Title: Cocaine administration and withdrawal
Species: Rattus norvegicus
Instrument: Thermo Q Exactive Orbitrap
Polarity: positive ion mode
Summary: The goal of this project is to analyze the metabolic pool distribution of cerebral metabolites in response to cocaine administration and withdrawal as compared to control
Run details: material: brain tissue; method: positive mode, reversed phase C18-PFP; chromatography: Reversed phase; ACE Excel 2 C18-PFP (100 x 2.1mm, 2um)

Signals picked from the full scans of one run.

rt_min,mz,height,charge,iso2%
3.19,191.1,3.0e4,-,-
3.19,760.1,2.8e4,-,-
3.19,873.9,2.7e4,1,-
3.20,588.7,5.1e4,-,-
3.20,232.1,3.8e4,-,-
3.20,279.1,3.6e4,-,-
3.20,313.2,3.6e4,-,-
3.20,770.2,3.4e4,-,-
3.20,621.6,3.3e4,-,-
3.20,854.3,3.3e4,-,-
3.20,768.0,2.9e4,-,-
3.21,697.9,4.5e4,1,-
3.21,687.0,4.0e4,-,-
3.21,250.1,3.3e4,-,-
3.21,905.4,3.1e4,-,-
3.21,916.6,2.8e4,-,-
3.21,770.8,8.9e4,-,-
3.21,495.2,6.2e4,-,-
3.21,496.2,4.4e4,1,-
3.21,897.9,4.0e4,-,-
3.21,723.9,4.0e4,-,-
3.21,788.8,3.5e4,-,-
3.21,720.6,3.3e4,-,-
3.21,912.0,3.1e4,-,-
3.22,784.6,3.2e4,-,-
3.22,900.0,2.9e4,-,-
3.23,315.2,7.2e4,-,-
3.23,222.2,3.9e4,-,-
3.23,224.1,3.5e4,-,-
3.23,316.2,3.5e4,-,-
3.23,758.0,3.2e4,-,-
3.23,607.2,3.1e4,-,-
3.23,758.9,3.1e4,-,-
3.23,730.7,3.0e4,-,-
3.23,904.4,2.8e4,-,-
3.23,206.2,8.9e4,-,-
3.23,751.6,3.2e4,-,-
3.24,892.6,4.2e4,-,-
3.24,638.4,3.5e4,-,-
3.24,550.3,2.7e4,-,-
3.25,994.3,5.4e4,-,-
3.25,861.2,4.8e4,1,-
3.25,746.4,3.3e4,-,-
3.25,328.2,3.1e4,-,-
3.26,119.1,6.2e4,-,-
3.26,889.0,6.2e4,1,-
3.26,860.5,5.3e4,-,-
3.26,177.0,4.7e4,-,-
3.26,666.8,4.3e4,-,-
3.26,207.0,3.9e4,-,-
3.26,688.7,3.9e4,-,-
3.26,213.0,4.5e4,-,-
3.26,900.9,4.1e4,-,-
3.26,190.1,3.3e4,-,-
3.27,248.0,7.9e4,1,-
3.27,743.8,4.0e4,-,-
3.27,731.4,3.6e4,-,-
3.27,888.2,3.5e4,-,-
3.27,903.2,3.2e4,-,-
3.27,247.2,3.0e4,-,-
3.28,744.7,3.8e4,-,-
3.28,569.4,3.1e4,1,-
3.28,798.1,8.4e4,-,-
3.29,262.1,6.5e4,-,-
3.29,463.3,4.6e4,-,-
3.29,462.3,4.4e4,-,-
3.30,753.1,7.3e4,1,-
3.30,141.2,2.8e4,-,-
3.30,917.7,2.8e4,-,-
3.30,173.0,6.4e4,-,-
3.30,752.8,6.2e4,1,-
3.30,769.1,4.5e4,-,-
3.30,300.9,3.9e4,-,-
3.30,914.1,2.9e4,-,-
3.31,794.4,4.7e4,1,-
3.32,782.1,6.2e4,1,27
3.32,635.9,3.5e4,-,-
3.32,813.6,3.1e4,1,-
3.32,280.1,2.9e4,-,-
3.32,197.0,1.0e5,-,-
3.32,214.0,9.3e4,-,-
3.32,924.4,5.0e4,-,-
3.32,702.7,4.9e4,1,-
3.32,350.3,4.6e4,-,-
3.32,818.4,4.1e4,-,-
3.32,876.0,4.1e4,-,-
3.33,343.1,3.2e4,-,-
3.33,682.3,3.2e4,-,-
3.33,925.1,2.8e4,-,-
3.34,594.3,2.8e4,1,-
3.35,948.3,3.9e4,1,-
3.35,840.2,3.9e4,-,-
3.35,707.2,3.3e4,-,-
3.35,644.9,3.1e4,-,-
3.35,874.3,2.7e4,-,-
3.35,187.0,6.6e4,-,-
3.35,839.6,5.4e4,-,-
3.35,838.8,4.7e4,-,-
3.35,859.7,4.5e4,-,-
3.36,760.4,6.9e4,1,-
